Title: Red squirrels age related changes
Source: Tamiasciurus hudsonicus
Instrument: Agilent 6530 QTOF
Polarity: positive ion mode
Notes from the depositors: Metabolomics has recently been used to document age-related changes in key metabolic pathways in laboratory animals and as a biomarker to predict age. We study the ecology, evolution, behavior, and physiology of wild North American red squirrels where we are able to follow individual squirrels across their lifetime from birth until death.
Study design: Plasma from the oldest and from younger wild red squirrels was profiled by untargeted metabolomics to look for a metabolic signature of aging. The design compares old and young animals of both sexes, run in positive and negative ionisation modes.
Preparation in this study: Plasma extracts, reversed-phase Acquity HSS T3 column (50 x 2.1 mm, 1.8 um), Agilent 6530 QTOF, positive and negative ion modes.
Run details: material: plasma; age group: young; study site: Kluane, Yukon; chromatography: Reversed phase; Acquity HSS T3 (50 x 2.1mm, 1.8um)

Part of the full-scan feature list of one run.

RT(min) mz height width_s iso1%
22.76 908.534 2.6e3 4 -
22.77 718.447 1.3e4 4 47
22.77 856.567 1.2e4 3 51
22.77 376.171 1.2e4 4 37
22.77 670.407 1.1e4 3 45
22.77 868.561 8.4e3 3 52
22.77 698.439 8.4e3 3 -
22.77 629.439 7.7e3 4 -
22.77 708.428 7.6e3 3 50
22.77 704.447 7.5e3 3 -
22.77 309.241 7.3e3 4 -
22.77 455.320 6.9e3 3 -
22.77 467.208 6.0e3 5 -
22.77 650.433 5.6e3 6 63
22.77 658.408 5.3e3 3 -
22.77 640.368 5.2e3 3 -
22.77 874.580 5.1e3 2 53
22.77 702.438 4.8e3 4 -
22.77 648.426 4.8e3 5 -
22.77 688.442 4.6e3 4 -
22.77 570.358 4.2e3 4 -
22.77 726.440 4.1e3 4 56
22.77 734.457 4.0e3 7 -
22.77 700.447 4.0e3 3 -
22.77 605.439 3.8e3 4 -
22.77 674.434 3.6e3 9 -
22.77 649.439 3.2e3 7 -
22.77 894.685 3.0e3 4 -
22.77 770.461 3.0e3 4 -
22.77 283.263 2.9e3 4 -
22.77 391.287 2.7e3 3 -
22.77 888.544 2.7e3 5 -
22.77 465.330 2.7e3 6 -
22.77 912.546 2.7e3 5 -
22.77 660.421 2.6e3 5 -
22.77 826.518 2.6e3 3 -
22.77 910.534 2.6e3 4 -
22.78 335.168 1.7e4 5 22
22.78 362.191 1.6e4 5 -
22.78 672.419 1.1e4 3 44
22.78 434.790 8.3e3 4 -
22.78 330.165 8.3e3 4 37
22.78 411.253 7.5e3 4 -
22.78 631.450 7.0e3 5 -
22.78 363.194 6.5e3 5 -
22.78 341.166 6.3e3 4 -
22.78 294.673 6.2e3 3 -
22.78 650.439 4.8e3 4 -
22.78 611.411 3.7e3 2 -
22.78 812.525 2.8e3 6 -
22.78 160.101 8.4e3 5 -
22.78 485.358 6.3e3 2 -
22.78 365.199 5.9e3 5 -
22.78 360.221 4.9e3 4 -
22.78 621.418 4.4e3 5 -
22.78 351.256 3.2e3 2 -
22.78 627.431 3.2e3 3 -
22.79 477.356 1.2e4 4 42
22.79 180.615 5.6e3 4 -
22.79 429.301 4.6e3 6 -
22.79 459.336 4.3e3 2 -
22.79 756.468 3.8e3 5 61
22.79 430.180 2.9e3 4 -
22.80 366.193 7.9e3 7 41
22.80 323.256 4.8e3 4 -
22.80 288.233 4.2e3 3 -
22.80 639.399 3.4e3 4 -
22.80 366.266 3.2e3 5 -
22.80 445.336 3.1e3 4 -
22.81 457.345 1.5e4 3 31
22.81 817.676 1.5e4 3 53
22.81 501.376 1.1e4 3 36
22.81 413.325 1.0e4 3 -
22.81 589.431 9.6e3 2 40
22.81 633.457 9.1e3 3 43
22.81 677.478 6.4e3 3 -
22.81 307.198 5.2e3 3 -
22.81 687.424 4.0e3 3 -
22.81 765.528 3.4e3 3 -
22.81 722.516 3.1e3 3 -
22.82 273.258 1.2e4 3 22
22.82 475.338 7.7e3 6 -
22.82 519.445 4.1e3 2 -
22.82 665.447 4.0e3 4 -
22.82 841.399 3.3e3 3 -
22.83 508.375 1.7e4 3 37
22.83 530.359 1.2e4 3 -
22.83 718.464 8.5e3 3 -
22.83 141.959 1.2e4 6 -
22.83 252.643 8.1e3 3 31
22.83 142.991 5.2e3 6 -
22.83 98.962 3.0e3 5 -
22.83 415.287 2.7e3 4 -
22.84 140.995 1.4e4 6 -
22.84 453.335 8.8e3 3 41
22.84 101.965 5.8e3 6 -
22.84 223.169 3.1e3 4 -
22.84 428.790 2.9e3 5 -
22.85 99.969 1.7e4 6 -
22.85 288.671 1.3e4 3 -
22.85 405.302 6.3e3 4 -
22.85 116.986 4.9e3 6 -
22.85 167.011 3.7e3 10 -
22.85 557.357 2.6e3 2 -
22.86 363.255 8.7e3 10 -
22.86 182.970 5.0e3 3 -
22.87 350.303 4.7e3 2 -
22.87 385.240 4.6e3 3 -
22.87 485.324 4.2e3 5 -
22.87 654.600 2.7e3 2 -
22.88 377.302 1.1e4 5 28
22.88 722.446 8.9e3 3 48
22.88 868.541 7.1e3 2 -
22.88 339.198 5.9e3 3 -
22.88 696.427 4.8e3 6 -
22.88 447.345 4.1e3 4 -
22.88 598.388 4.1e3 4 -
22.88 662.441 3.3e3 4 -
22.88 680.612 2.9e3 2 -
22.88 632.447 2.7e3 3 -
22.88 904.556 2.6e3 6 -
22.88 379.278 1.8e4 4 -
22.88 542.323 1.6e4 3 -
22.88 351.231 1.5e4 3 -
22.88 519.355 1.4e4 4 -
22.88 393.221 1.3e4 4 24
22.88 836.551 1.2e4 2 -
22.88 345.212 1.2e4 5 -
22.88 679.471 1.1e4 5 32
22.88 363.184 1.1e4 5 -
22.88 341.202 1.0e4 4 -
22.88 337.233 1.0e4 3 -
22.88 470.336 9.9e3 5 -
22.88 301.212 9.3e3 4 -
22.88 399.219 7.3e3 4 -
22.88 464.368 6.7e3 5 -
22.88 601.447 6.7e3 3 -
22.88 425.227 6.0e3 3 -
22.88 822.579 5.7e3 6 57
22.88 543.338 5.5e3 3 -
22.88 808.578 5.3e3 4 -
22.88 626.455 5.3e3 4 -
22.88 810.549 4.8e3 5 52
22.88 406.181 4.6e3 4 -
22.88 455.330 4.4e3 4 -
22.88 573.412 4.3e3 4 -
22.88 495.354 4.1e3 3 -
22.88 730.465 4.0e3 4 -
22.88 910.549 3.9e3 6 54
22.88 880.560 3.9e3 5 -
22.88 912.562 3.9e3 4 65
22.88 851.555 3.8e3 4 -
22.88 804.558 3.7e3 3 -
22.88 274.673 3.6e3 4 -
22.88 616.417 3.4e3 5 -
22.88 728.451 3.3e3 5 51
22.88 635.443 3.2e3 4 -
22.88 321.242 3.2e3 7 -
22.88 876.555 3.2e3 5 -
22.88 815.556 3.2e3 5 -
22.88 892.558 3.2e3 3 -
22.88 895.645 3.1e3 4 -
22.88 883.554 3.1e3 6 -
22.88 420.241 3.1e3 3 -
22.88 782.547 3.1e3 6 -
22.88 755.469 3.0e3 4 -
22.88 662.452 3.0e3 5 -
22.88 928.557 3.0e3 4 -
22.88 313.171 2.9e3 4 -
22.88 630.411 2.9e3 4 -
22.88 501.351 2.8e3 4 -
22.88 676.449 2.7e3 4 -
22.88 857.561 2.7e3 7 -
22.88 866.543 2.7e3 6 -
22.88 489.346 2.6e3 6 -
22.88 888.570 2.6e3 5 -
22.88 493.355 2.6e3 4 -
22.89 306.277 1.8e4 3 -
22.89 284.295 1.7e4 3 25
22.89 307.266 1.5e4 5 23
22.89 523.361 1.3e4 4 -
22.89 352.206 1.1e4 4 -
22.89 812.543 1.1e4 3 -
22.89 393.294 9.2e3 3 -
22.89 599.395 8.6e3 4 -
22.89 369.210 8.3e3 4 -
22.89 375.231 7.6e3 3 -
22.89 416.224 7.4e3 4 -
22.89 370.217 5.8e3 4 -
22.89 338.200 5.1e3 4 -
22.89 339.287 5.1e3 3 -
22.89 780.541 4.8e3 4 -
22.89 714.446 4.7e3 4 -
22.89 871.577 4.6e3 4 -
22.89 563.392 4.4e3 6 -
22.89 710.441 4.4e3 3 53
22.89 909.722 4.2e3 9 -
22.89 365.182 3.5e3 3 -
22.89 874.565 3.4e3 2 -
22.89 629.433 3.2e3 7 -
